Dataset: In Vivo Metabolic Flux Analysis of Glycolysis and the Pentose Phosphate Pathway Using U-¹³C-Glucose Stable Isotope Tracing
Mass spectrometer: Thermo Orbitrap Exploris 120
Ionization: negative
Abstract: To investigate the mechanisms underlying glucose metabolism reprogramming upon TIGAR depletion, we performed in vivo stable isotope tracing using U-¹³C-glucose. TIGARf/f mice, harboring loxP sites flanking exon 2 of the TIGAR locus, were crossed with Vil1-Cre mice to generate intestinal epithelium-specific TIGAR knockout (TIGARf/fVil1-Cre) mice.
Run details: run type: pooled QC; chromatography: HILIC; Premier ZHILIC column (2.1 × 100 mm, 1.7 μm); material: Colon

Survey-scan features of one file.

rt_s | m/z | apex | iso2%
343 | 276.8610 | 4.0e4 | -
344 | 292.9233 | 4.2e5 | -
344 | 326.9887 | 4.0e5 | 5
344 | 198.9178 | 2.9e5 | -
344 | 174.9469 | 2.6e5 | -
344 | 316.8689 | 2.5e5 | -
344 | 349.8407 | 2.4e5 | -
344 | 232.9023 | 2.4e5 | -
344 | 314.9051 | 2.0e5 | -
344 | 250.8661 | 1.4e5 | -
344 | 168.9205 | 1.3e5 | -
344 | 260.9390 | 1.3e5 | -
344 | 196.9506 | 1.2e5 | -
344 | 298.8582 | 1.2e5 | -
344 | 254.9132 | 1.1e5 | -
344 | 160.9295 | 9.4e4 | -
344 | 226.9963 | 8.7e4 | -
344 | 308.9780 | 8.4e4 | -
344 | 192.9907 | 7.7e4 | -
344 | 330.8794 | 6.9e4 | -
344 | 398.8859 | 6.8e4 | -
344 | 350.9343 | 5.3e4 | -
344 | 313.8196 | 5.0e4 | -
344 | 252.8617 | 4.9e4 | -
344 | 161.0217 | 1.7e5 | -
344 | 160.0377 | 1.5e5 | -
344 | 250.9759 | 4.9e4 | -
344 | 227.0740 | 4.2e4 | -
344 | 274.0250 | 7.8e4 | -
344 | 286.9107 | 7.6e4 | -
344 | 386.0491 | 5.4e4 | -
344 | 311.8851 | 3.9e4 | -
345 | 275.0216 | 3.0e5 | -
345 | 331.9476 | 8.8e4 | -
345 | 248.9551 | 6.5e4 | -
345 | 290.9675 | 5.8e4 | -
345 | 388.9442 | 4.5e4 | -
345 | 249.9525 | 4.2e4 | -
345 | 267.9619 | 3.9e4 | -
345 | 231.0274 | 4.1e5 | -
346 | 279.5664 | 1.5e5 | -
346 | 323.0285 | 3.1e5 | 4
346 | 150.9706 | 1.9e5 | -
346 | 204.9989 | 1.7e5 | -
346 | 377.0335 | 6.5e4 | -
347 | 312.0031 | 2.3e5 | 6
347 | 259.0136 | 7.5e4 | -
347 | 323.0806 | 6.6e4 | -
347 | 225.0074 | 6.6e4 | -
347 | 330.0135 | 4.8e4 | -
347 | 268.0133 | 4.8e4 | -
348 | 192.0179 | 4.1e5 | -
348 | 340.9370 | 2.1e5 | -
348 | 399.0461 | 1.8e5 | -
348 | 316.0342 | 1.2e5 | -
348 | 289.9945 | 1.1e5 | -
348 | 308.0055 | 1.0e5 | -
348 | 266.9459 | 1.0e5 | -
348 | 265.9482 | 9.9e4 | -
348 | 200.9471 | 6.0e4 | -
348 | 232.0105 | 5.1e4 | -
348 | 320.9784 | 4.6e4 | -
348 | 345.9144 | 4.3e4 | -
348 | 364.9227 | 1.5e5 | -
348 | 363.9250 | 1.1e5 | -
348 | 227.0231 | 1.1e5 | -
348 | 329.9874 | 5.1e4 | -
348 | 365.9199 | 4.8e4 | -
348 | 346.9122 | 4.0e4 | -
349 | 226.0391 | 4.2e5 | 4
349 | 179.8844 | 3.6e5 | -
349 | 194.9004 | 3.5e5 | -
349 | 280.0132 | 3.0e5 | -
349 | 208.0285 | 2.7e5 | -
349 | 254.0340 | 2.4e5 | -
349 | 296.8201 | 1.9e5 | -
349 | 198.8931 | 1.9e5 | -
349 | 391.0324 | 1.8e5 | -
349 | 176.8900 | 1.6e5 | -
349 | 166.0179 | 1.5e5 | -
349 | 236.0234 | 1.4e5 | -
349 | 180.8827 | 1.0e5 | -
349 | 200.9863 | 1.0e5 | -
349 | 152.0023 | 4.7e4 | -
349 | 390.0358 | 4.5e4 | -
349 | 194.0129 | 4.0e4 | -
349 | 357.0001 | 4.0e5 | -
349 | 216.9284 | 2.1e5 | -
349 | 268.9160 | 1.6e5 | -
349 | 306.9399 | 1.3e5 | -
349 | 356.9532 | 1.1e5 | -
349 | 232.9024 | 9.6e4 | -
349 | 262.0323 | 8.4e4 | -
349 | 378.9811 | 8.2e4 | -
349 | 289.0330 | 7.3e4 | -
349 | 223.0013 | 6.7e4 | -
349 | 342.0135 | 6.1e4 | -
349 | 172.9547 | 6.1e4 | -
349 | 270.9315 | 6.0e4 | -
349 | 254.9368 | 5.5e4 | -
349 | 342.9522 | 5.3e4 | -
349 | 274.8725 | 5.3e4 | -
349 | 278.8097 | 4.6e4 | -
349 | 180.8999 | 4.5e4 | -
349 | 314.9053 | 4.5e4 | -
350 | 296.0822 | 8.6e4 | -
350 | 391.8851 | 6.7e4 | -
350 | 184.9547 | 6.2e4 | -
350 | 392.8830 | 1.5e5 | -
350 | 259.9706 | 1.3e5 | -
350 | 374.8724 | 6.8e4 | -
350 | 373.8745 | 5.0e4 | -
350 | 299.0078 | 5.0e4 | -
350 | 275.9446 | 4.4e4 | -
350 | 165.0054 | 4.2e4 | -
351 | 391.0551 | 1.7e5 | -
351 | 293.9084 | 9.4e4 | -
351 | 203.0674 | 7.8e4 | -
351 | 217.1193 | 3.9e4 | -
351 | 256.9504 | 2.6e5 | -
351 | 154.9656 | 2.1e5 | -
351 | 303.0128 | 1.8e5 | -
351 | 255.9526 | 1.4e5 | -
351 | 217.9891 | 1.4e5 | -
351 | 241.9600 | 1.2e5 | -
351 | 337.9479 | 7.2e4 | -
351 | 219.0622 | 6.8e4 | -
351 | 275.8978 | 6.0e4 | -
351 | 336.9506 | 5.5e4 | -
351 | 276.8954 | 4.4e4 | -
352 | 239.9370 | 1.1e5 | -
352 | 318.9869 | 7.1e4 | -
352 | 257.9476 | 5.0e4 | -
353 | 170.9391 | 1.7e5 | -
353 | 214.9289 | 1.2e5 | -
353 | 243.0180 | 1.1e5 | -
353 | 154.9986 | 4.1e4 | -
353 | 294.9059 | 9.0e4 | -
353 | 305.0447 | 5.3e4 | -
353 | 360.9634 | 5.2e4 | -
353 | 368.9991 | 2.0e5 | -
353 | 161.0217 | 9.8e4 | -
353 | 274.1408 | 6.7e4 | -
353 | 262.0323 | 4.1e4 | -
354 | 356.9995 | 1.7e5 | -
354 | 258.0383 | 6.8e4 | -
354 | 378.9811 | 5.9e4 | -
354 | 199.0012 | 3.2e5 | -
354 | 232.9395 | 9.2e4 | -
354 | 387.0110 | 7.7e4 | -
354 | 250.8661 | 5.3e4 | -
354 | 182.9968 | 5.0e4 | -
354 | 228.9450 | 4.9e4 | -
354 | 251.8640 | 4.4e4 | -
355 | 282.0289 | 2.6e5 | 5
355 | 272.8835 | 8.7e4 | -
355 | 386.9638 | 7.4e4 | -
355 | 172.9182 | 7.2e4 | -
355 | 172.9544 | 7.1e4 | -
355 | 184.9548 | 6.8e4 | -
355 | 220.0284 | 6.7e4 | -
355 | 337.0008 | 4.6e4 | -
355 | 306.9398 | 2.3e5 | -
355 | 264.0182 | 1.1e5 | -
355 | 200.9496 | 6.8e4 | -
355 | 270.9315 | 6.3e4 | -
355 | 296.8199 | 6.2e4 | -
355 | 157.0143 | 4.3e4 | -
356 | 274.8722 | 2.5e5 | -
356 | 302.0646 | 1.9e5 | -
356 | 194.9005 | 1.5e5 | -
356 | 179.8844 | 1.2e5 | -
356 | 323.0286 | 8.1e4 | -
356 | 256.8616 | 7.2e4 | -
356 | 328.9370 | 4.4e4 | -
356 | 197.8949 | 3.2e5 | -
356 | 198.8932 | 8.6e4 | -
356 | 176.8898 | 6.4e4 | -
356 | 314.0186 | 5.7e4 | -
356 | 275.8720 | 4.4e4 | -
356 | 342.9526 | 4.3e4 | -
357 | 207.0145 | 7.8e4 | -
357 | 189.0517 | 3.9e5 | -
357 | 384.0326 | 1.7e5 | -
357 | 150.9802 | 1.2e5 | -
357 | 228.9574 | 1.0e5 | -
357 | 175.0248 | 7.3e4 | -
357 | 246.9679 | 6.1e4 | -
357 | 325.0703 | 5.8e4 | -
358 | 195.9058 | 1.9e5 | -
358 | 216.8537 | 1.5e5 | -
358 | 203.0673 | 1.4e5 | -
358 | 192.9113 | 6.7e4 | -
358 | 176.8953 | 6.2e4 | -
358 | 337.9985 | 4.7e4 | -
358 | 190.9861 | 1.3e5 | -
358 | 364.0814 | 1.1e5 | -
359 | 213.9083 | 2.6e5 | -
359 | 212.9104 | 1.1e5 | -
359 | 211.9193 | 4.8e4 | -
359 | 214.9060 | 4.7e4 | -
359 | 229.9299 | 4.4e4 | -
359 | 324.0374 | 4.0e4 | -
359 | 271.9407 | 4.4e4 | -
360 | 194.9464 | 7.7e4 | -
360 | 301.9658 | 5.2e4 | -
360 | 276.8817 | 5.2e4 | -
360 | 293.8746 | 4.4e4 | -
361 | 209.0303 | 8.6e4 | -
361 | 175.9624 | 7.3e4 | -
361 | 323.0778 | 4.6e4 | -
361 | 280.0356 | 2.7e5 | -
361 | 221.0601 | 1.1e5 | -
362 | 195.0509 | 2.5e5 | -
362 | 283.9839 | 9.6e4 | -
362 | 302.0646 | 8.1e4 | -
362 | 299.9446 | 4.6e4 | -
362 | 178.0721 | 1.6e5 | -
362 | 284.9816 | 1.4e5 | -
362 | 238.9688 | 9.2e4 | -
362 | 294.0146 | 7.3e4 | -
362 | 154.0622 | 7.0e4 | -
362 | 246.0204 | 4.0e4 | -
363 | 200.0564 | 8.6e4 | -
363 | 285.0492 | 7.3e4 | -
363 | 359.0182 | 4.7e4 | -
363 | 336.0617 | 4.4e4 | -
363 | 152.9959 | 4.0e4 | -
363 | 192.9813 | 5.2e4 | -
363 | 317.1473 | 4.5e4 | -
364 | 165.0405 | 3.4e5 | -
364 | 236.9871 | 9.3e4 | -
364 | 160.0377 | 9.1e4 | -
364 | 161.0217 | 9.0e4 | -
364 | 327.0015 | 4.8e4 | -
364 | 191.0311 | 4.6e4 | -
365 | 280.0261 | 1.6e5 | -
365 | 156.9268 | 7.7e4 | -
365 | 276.8722 | 7.6e4 | -
365 | 277.8701 | 6.3e4 | -
365 | 295.8934 | 5.7e4 | -
365 | 353.8989 | 5.0e4 | -
365 | 336.9429 | 4.6e4 | -
366 | 179.8826 | 3.2e5 | -
366 | 196.9232 | 2.7e5 | -
366 | 176.9169 | 2.4e5 | -
366 | 213.8988 | 1.7e5 | -
366 | 204.9989 | 1.4e5 | -
366 | 216.9094 | 1.4e5 | -
366 | 197.8854 | 1.2e5 | -
366 | 168.9111 | 8.5e4 | -
366 | 236.8838 | 8.1e4 | -
366 | 212.9010 | 7.9e4 | -
366 | 251.8451 | 7.3e4 | -
366 | 349.8115 | 6.8e4 | -
366 | 348.8138 | 6.6e4 | -
366 | 250.8472 | 6.0e4 | -
366 | 195.9268 | 5.3e4 | -
366 | 378.9703 | 5.1e4 | -
366 | 169.9089 | 4.9e4 | -
366 | 198.8813 | 4.3e4 | -
366 | 199.0013 | 2.2e5 | -
366 | 203.1037 | 1.2e5 | -
366 | 229.0024 | 5.7e4 | -
366 | 232.9395 | 4.3e4 | -
366 | 294.9934 | 4.3e4 | -
366 | 175.9370 | 4.2e4 | -
366 | 332.0306 | 1.3e5 | -
366 | 252.9148 | 7.3e4 | -
366 | 184.9548 | 4.8e4 | -
367 | 289.1152 | 1.1e5 | -
367 | 274.8721 | 9.3e4 | -
367 | 271.1047 | 6.7e4 | -
367 | 236.9869 | 5.4e4 | -
367 | 272.8833 | 4.3e4 | -
367 | 282.9529 | 2.0e5 | -
367 | 284.9107 | 1.2e5 | -
367 | 236.8931 | 4.2e4 | -
368 | 211.0012 | 1.1e5 | -
368 | 335.9888 | 9.7e4 | -
368 | 370.9783 | 6.3e4 | 21
368 | 308.9782 | 6.1e4 | -
368 | 315.0121 | 5.6e4 | -
368 | 250.9730 | 5.0e4 | -
368 | 373.0999 | 3.5e5 | -
368 | 244.9523 | 2.2e5 | -
368 | 262.9629 | 2.1e5 | -
368 | 226.9417 | 1.7e5 | -
368 | 360.1046 | 1.5e5 | -
368 | 312.4637 | 1.4e5 | -
368 | 160.0377 | 1.2e5 | -
368 | 225.0168 | 9.9e4 | -
368 | 209.0303 | 8.9e4 | -
368 | 382.0923 | 8.8e4 | -
368 | 303.0056 | 8.5e4 | -
368 | 361.1247 | 6.7e4 | -
368 | 187.9957 | 6.5e4 | -
368 | 314.0187 | 6.3e4 | -
368 | 275.9949 | 5.6e4 | -
368 | 346.0886 | 5.1e4 | -
368 | 300.9785 | 4.5e4 | -
368 | 178.0179 | 4.1e4 | -
369 | 195.0509 | 3.0e5 | -
369 | 293.1790 | 2.1e5 | 6
369 | 278.8716 | 1.9e5 | 15
369 | 158.9254 | 1.8e5 | -
369 | 178.0721 | 1.5e5 | -
369 | 325.1842 | 1.4e5 | 7
369 | 291.0831 | 1.4e5 | -
369 | 288.0835 | 1.3e5 | -
369 | 311.1685 | 1.1e5 | -
369 | 260.8604 | 1.1e5 | -
369 | 264.9758 | 1.1e5 | -
369 | 271.4639 | 1.1e5 | -
369 | 264.9519 | 1.1e5 | -
369 | 368.9992 | 1.1e5 | -
369 | 296.8821 | 1.1e5 | 13
369 | 174.9469 | 1.0e5 | -
369 | 174.9924 | 9.6e4 | -
369 | 205.0353 | 9.5e4 | -
369 | 175.0248 | 8.6e4 | -
369 | 336.0618 | 8.4e4 | -
369 | 301.4746 | 8.0e4 | -
369 | 169.9852 | 7.2e4 | -
369 | 157.0356 | 7.1e4 | -
369 | 276.9884 | 6.8e4 | -
369 | 309.1740 | 6.8e4 | -
369 | 176.9360 | 6.8e4 | -
369 | 275.0173 | 6.5e4 | -
369 | 166.0179 | 6.2e4 | -
369 | 171.0064 | 6.1e4 | -
369 | 293.4860 | 5.3e4 | -
369 | 321.9444 | 5.0e4 | -
369 | 311.4693 | 4.8e4 | -
369 | 273.0378 | 4.7e4 | -
369 | 303.4583 | 4.6e4 | -
369 | 225.0614 | 4.5e4 | -
369 | 272.0887 | 4.4e4 | -
369 | 347.0396 | 4.2e4 | -
369 | 339.9921 | 4.1e4 | -
369 | 229.0116 | 4.1e4 | -
369 | 195.9479 | 4.1e4 | -
369 | 342.4694 | 3.9e4 | -
369 | 234.9138 | 3.9e4 | -
369 | 346.0556 | 1.9e5 | -
369 | 339.1997 | 1.8e5 | -
369 | 243.0273 | 1.6e5 | -
369 | 267.9620 | 7.9e4 | -
369 | 304.4703 | 6.5e4 | -
369 | 345.0087 | 5.3e4 | -
369 | 302.4638 | 4.8e4 | -
369 | 271.9997 | 4.6e4 | -
369 | 297.1530 | 4.0e4 | -
370 | 231.1350 | 2.6e5 | -
370 | 236.0234 | 1.5e5 | -
370 | 161.0217 | 1.2e5 | -
370 | 298.0237 | 1.2e5 | -
370 | 384.9846 | 8.7e4 | -
370 | 333.0164 | 5.2e4 | -
370 | 293.4585 | 5.0e4 | -
370 | 218.0128 | 4.1e4 | -
370 | 337.2051 | 3.9e4 | -
370 | 254.9816 | 1.8e5 | -
370 | 159.9390 | 5.4e4 | -
371 | 393.0719 | 9.7e4 | -
371 | 349.0540 | 9.8e4 | -
372 | 393.4899 | 1.5e5 | -
372 | 261.9791 | 5.0e4 | -
372 | 336.9998 | 2.0e5 | -
372 | 318.9891 | 1.5e5 | -
372 | 322.9266 | 5.0e4 | -
372 | 178.8843 | 3.8e5 | -
372 | 229.0465 | 1.5e5 | -
372 | 274.8721 | 1.2e5 | -
372 | 197.8949 | 1.0e5 | -
372 | 318.0939 | 7.9e4 | -
373 | 302.0645 | 5.7e4 | -
373 | 256.8616 | 3.9e4 | -
373 | 257.0778 | 1.3e5 | -
373 | 375.0134 | 8.2e4 | -
373 | 304.0780 | 5.2e4 | -
373 | 295.0027 | 4.7e4 | -
374 | 331.0079 | 6.2e4 | -
374 | 239.0673 | 6.0e4 | -
374 | 263.0414 | 5.5e4 | -
374 | 236.9871 | 8.1e4 | -
374 | 164.9050 | 6.8e4 | -
374 | 306.0053 | 6.1e4 | -
374 | 222.9106 | 4.9e4 | -
374 | 397.1032 | 4.3e4 | -
375 | 226.9418 | 3.1e5 | -
375 | 303.0833 | 2.0e5 | -
375 | 370.9784 | 1.1e5 | -
375 | 161.0217 | 1.0e5 | -
375 | 160.0376 | 9.1e4 | -
375 | 206.9675 | 5.3e4 | -
375 | 244.9523 | 5.1e4 | -
375 | 288.9593 | 5.0e4 | -
375 | 296.9791 | 4.7e4 | -
375 | 240.9054 | 5.0e4 | -
